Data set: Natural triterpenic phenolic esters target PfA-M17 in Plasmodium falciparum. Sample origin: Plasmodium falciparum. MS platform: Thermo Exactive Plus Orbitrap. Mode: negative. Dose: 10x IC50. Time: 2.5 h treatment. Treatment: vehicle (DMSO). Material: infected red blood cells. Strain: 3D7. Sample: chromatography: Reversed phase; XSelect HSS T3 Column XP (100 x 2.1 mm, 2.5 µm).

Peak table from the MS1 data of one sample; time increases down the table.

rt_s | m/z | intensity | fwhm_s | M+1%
644 | 298.162 | 5.0e5 | 108 | -
651 | 275.201 | 1.0e6 | 79 | -
651 | 429.368 | 6.8e5 | 53 | -
652 | 405.030 | 4.5e5 | 7 | 13
653 | 277.201 | 5.8e5 | 77 | -
654 | 274.201 | 1.0e6 | 137 | -
654 | 219.086 | 1.1e6 | 6 | -
655 | 260.113 | 5.0e5 | 61 | -
655 | 123.021 | 4.7e5 | 67 | -
657 | 390.285 | 9.6e5 | 64 | -
657 | 313.079 | 6.1e5 | 9 | -
659 | 217.002 | 1.9e6 | 89 | -
660 | 201.025 | 9.7e5 | 160 | -
661 | 234.105 | 1.2e6 | 9 | -
665 | 234.105 | 1.7e6 | 3 | -
665 | 373.306 | 9.3e5 | 71 | -
665 | 387.285 | 6.5e5 | 64 | 22
669 | 232.118 | 3.6e6 | 21 | -
669 | 172.097 | 3.4e6 | 17 | -
669 | 200.165 | 2.4e6 | 5 | -
669 | 223.019 | 2.1e6 | 11 | -
669 | 216.159 | 1.6e6 | 23 | -
669 | 388.269 | 1.5e6 | 47 | 23
670 | 259.129 | 4.0e5 | 7 | 10
672 | 200.165 | 2.4e6 | 2 | -
672 | 234.105 | 2.4e6 | 3 | -
672 | 209.058 | 1.6e6 | 15 | -
673 | 214.176 | 5.1e5 | 6 | -
674 | 200.165 | 2.3e6 | 4 | -
674 | 217.002 | 1.7e6 | 33 | -
674 | 369.020 | 5.0e5 | 7 | 11
674 | 195.032 | 4.9e5 | 6 | -
675 | 362.049 | 2.7e6 | 6 | 11
676 | 234.105 | 2.3e6 | 4 | -
679 | 234.105 | 2.6e6 | 4 | -
682 | 117.055 | 1.2e6 | 10 | 6
683 | 216.159 | 1.8e6 | 33 | 12
683 | 235.117 | 1.1e6 | 248 | -
683 | 199.058 | 3.9e5 | 12 | -
683 | 234.105 | 2.8e6 | 5 | -
683 | 200.165 | 2.3e6 | 9 | -
683 | 223.019 | 2.0e6 | 36 | -
684 | 202.108 | 5.8e5 | 63 | 11
687 | 173.101 | 5.5e5 | 3 | -
687 | 262.128 | 1.2e6 | 52 | 14
690 | 173.101 | 5.5e5 | 4 | -
692 | 209.058 | 2.0e6 | 20 | 9
692 | 277.128 | 6.2e5 | 59 | -
693 | 209.058 | 2.0e6 | 2 | -
693 | 208.074 | 4.5e5 | 75 | -
694 | 219.086 | 2.0e6 | 83 | 11
698 | 200.165 | 3.4e6 | 14 | -
699 | 159.065 | 2.1e6 | 3 | -
701 | 159.065 | 3.0e6 | 5 | 7
701 | 339.038 | 1.5e6 | 9 | 8
701 | 158.024 | 1.5e6 | 8 | 11
701 | 237.090 | 5.1e5 | 10 | 11
701 | 241.068 | 4.4e5 | 7 | -
703 | 218.102 | 8.8e5 | 3 | -
703 | 200.165 | 3.8e6 | 5 | -
703 | 234.105 | 2.5e6 | 24 | -
704 | 129.055 | 2.9e6 | 7 | 7
705 | 114.092 | 1.2e6 | 50 | -
705 | 211.058 | 4.3e5 | 8 | 9
705 | 218.102 | 2.1e6 | 5 | 10
706 | 389.301 | 4.3e5 | 45 | -
708 | 122.024 | 6.1e5 | 6 | -
716 | 116.928 | 1.8e6 | 23 | -
716 | 130.944 | 1.5e6 | 19 | -
716 | 352.157 | 7.0e5 | 9 | -
717 | 197.079 | 3.0e6 | 7 | -
718 | 346.054 | 3.6e6 | 6 | 10
718 | 172.900 | 1.7e6 | 4 | -
718 | 199.000 | 4.5e5 | 6 | -
719 | 245.033 | 4.3e5 | 40 | -
719 | 177.076 | 4.1e6 | 8 | -
719 | 230.175 | 2.9e6 | 50 | -
719 | 174.898 | 1.9e6 | 7 | -
719 | 173.128 | 8.0e5 | 145 | -
720 | 261.133 | 3.7e6 | 33 | -
723 | 279.081 | 7.4e5 | 29 | -
723 | 262.136 | 5.0e5 | 32 | -
723 | 209.040 | 4.9e5 | 31 | -
725 | 251.050 | 1.3e6 | 34 | 9
725 | 244.191 | 3.1e6 | 17 | 14
725 | 488.234 | 7.9e5 | 6 | 25
725 | 181.071 | 5.3e5 | 211 | -
725 | 185.021 | 4.1e5 | 54 | -
726 | 246.133 | 3.9e5 | 114 | -
727 | 171.065 | 5.7e5 | 33 | 9
728 | 270.170 | 7.5e5 | 436 | -
732 | 121.029 | 1.3e6 | 6 | 7
733 | 234.133 | 2.3e6 | 99 | 11
733 | 174.113 | 9.7e5 | 130 | 9
733 | 219.142 | 8.7e5 | 38 | 5
733 | 343.040 | 4.9e5 | 5 | -
734 | 114.092 | 1.1e6 | 15 | -
735 | 141.055 | 1.2e6 | 9 | 8
736 | 246.170 | 3.9e6 | 33 | 13
736 | 247.117 | 4.2e5 | 58 | -
736 | 262.165 | 1.3e6 | 49 | -
736 | 276.217 | 7.1e5 | 31 | 16
736 | 294.254 | 7.0e5 | 12 | 18
736 | 149.062 | 6.5e5 | 49 | -
739 | 200.165 | 3.4e6 | 25 | -
739 | 229.191 | 1.8e6 | 33 | -
739 | 259.021 | 8.0e5 | 6 | -
742 | 207.014 | 6.0e5 | 4 | -
742 | 213.037 | 1.0e6 | 5 | 8
742 | 185.006 | 1.0e6 | 5 | 5
742 | 228.995 | 4.4e5 | 4 | -
744 | 248.032 | 8.9e5 | 5 | -
744 | 332.145 | 7.6e5 | 6 | 15
745 | 117.019 | 1.5e6 | 2 | -
746 | 200.165 | 3.4e6 | 27 | -
746 | 289.212 | 2.8e6 | 69 | -
746 | 229.191 | 2.4e6 | 27 | 13
746 | 115.003 | 6.0e5 | 6 | -
747 | 317.243 | 7.6e5 | 50 | -
749 | 199.021 | 1.4e6 | 6 | 6
749 | 227.053 | 7.5e5 | 5 | 9
751 | 372.139 | 8.0e5 | 6 | 18
753 | 217.107 | 1.4e6 | 232 | 12
753 | 263.149 | 1.1e6 | 56 | 15
753 | 161.081 | 4.4e5 | 20 | -
754 | 245.138 | 7.7e5 | 52 | -
756 | 191.087 | 4.9e5 | 20 | -
757 | 191.087 | 3.9e5 | 7 | -
758 | 158.118 | 4.1e6 | 3 | -
758 | 343.259 | 5.7e5 | 9 | 22
759 | 192.095 | 3.8e6 | 12 | -
760 | 191.088 | 5.1e5 | 17 | -
760 | 230.175 | 3.0e6 | 43 | -
760 | 138.055 | 2.6e6 | 5 | 8
760 | 182.045 | 1.2e6 | 5 | 9
760 | 212.128 | 8.4e5 | 8 | 12
760 | 191.095 | 5.5e5 | 6 | -
760 | 123.032 | 4.9e5 | 5 | -
760 | 345.274 | 4.5e5 | 157 | -
761 | 244.190 | 3.4e6 | 28 | 14
761 | 247.129 | 4.1e5 | 31 | -
762 | 218.139 | 4.0e6 | 7 | -
763 | 247.056 | 1.3e6 | 6 | 10
764 | 171.065 | 5.7e5 | 16 | -
764 | 151.039 | 5.5e5 | 6 | 10
764 | 304.077 | 4.4e5 | 6 | -
767 | 275.087 | 1.6e6 | 6 | 11
767 | 261.071 | 1.5e6 | 8 | 11
768 | 187.060 | 4.2e5 | 9 | -
768 | 474.234 | 4.1e5 | 6 | 24
768 | 290.160 | 5.6e5 | 146 | -
768 | 193.096 | 5.2e5 | 20 | -
769 | 177.076 | 2.9e6 | 18 | -
770 | 268.191 | 5.2e5 | 69 | -
770 | 300.217 | 5.1e5 | 19 | -
772 | 483.182 | 2.1e6 | 6 | 18
774 | 247.056 | 3.0e6 | 6 | 9
774 | 229.045 | 4.9e5 | 6 | -
774 | 332.206 | 4.7e5 | 73 | -
775 | 258.206 | 4.1e6 | 27 | 16
775 | 141.055 | 1.6e6 | 14 | 10
775 | 262.128 | 1.3e6 | 24 | -
775 | 280.131 | 6.7e5 | 45 | -
775 | 115.040 | 6.5e5 | 23 | -
775 | 269.038 | 4.7e5 | 5 | -
775 | 131.034 | 2.3e6 | 6 | -
775 | 304.175 | 2.1e6 | 69 | -
775 | 310.198 | 6.0e5 | 21 | -
776 | 238.084 | 4.1e5 | 21 | -
777 | 132.030 | 2.1e6 | 2 | -
778 | 131.034 | 2.8e6 | 2 | 5
778 | 176.038 | 2.0e6 | 2 | -
779 | 303.191 | 4.9e5 | 7 | 17
779 | 131.034 | 2.6e6 | 6 | 5
780 | 147.066 | 8.9e5 | 20 | 8
780 | 197.017 | 5.4e5 | 7 | -
780 | 176.038 | 3.1e6 | 4 | 2
780 | 351.078 | 2.9e6 | 4 | 12
780 | 157.050 | 1.2e6 | 16 | -
780 | 176.032 | 3.9e5 | 6 | -
781 | 257.038 | 1.1e6 | 6 | 8
781 | 373.060 | 1.1e6 | 5 | 13
781 | 158.009 | 5.3e5 | 5 | -
782 | 202.108 | 2.7e6 | 22 | 10
782 | 240.159 | 9.5e5 | 7 | 15
782 | 175.039 | 4.3e5 | 4 | -
782 | 184.097 | 4.0e5 | 60 | 11
783 | 274.165 | 2.1e6 | 22 | -
783 | 156.102 | 2.0e6 | 39 | -
783 | 285.217 | 4.0e5 | 8 | -
784 | 290.213 | 1.2e6 | 24 | -
784 | 161.045 | 9.6e5 | 7 | 7
786 | 117.055 | 1.6e6 | 21 | -
786 | 346.124 | 6.0e5 | 6 | 14
786 | 344.243 | 5.1e5 | 12 | 23
787 | 633.124 | 1.2e6 | 9 | 22
787 | 230.175 | 2.2e6 | 2 | -
787 | 306.065 | 9.8e5 | 6 | 28
787 | 917.216 | 4.8e5 | 5 | 71
790 | 145.086 | 2.8e6 | 16 | -
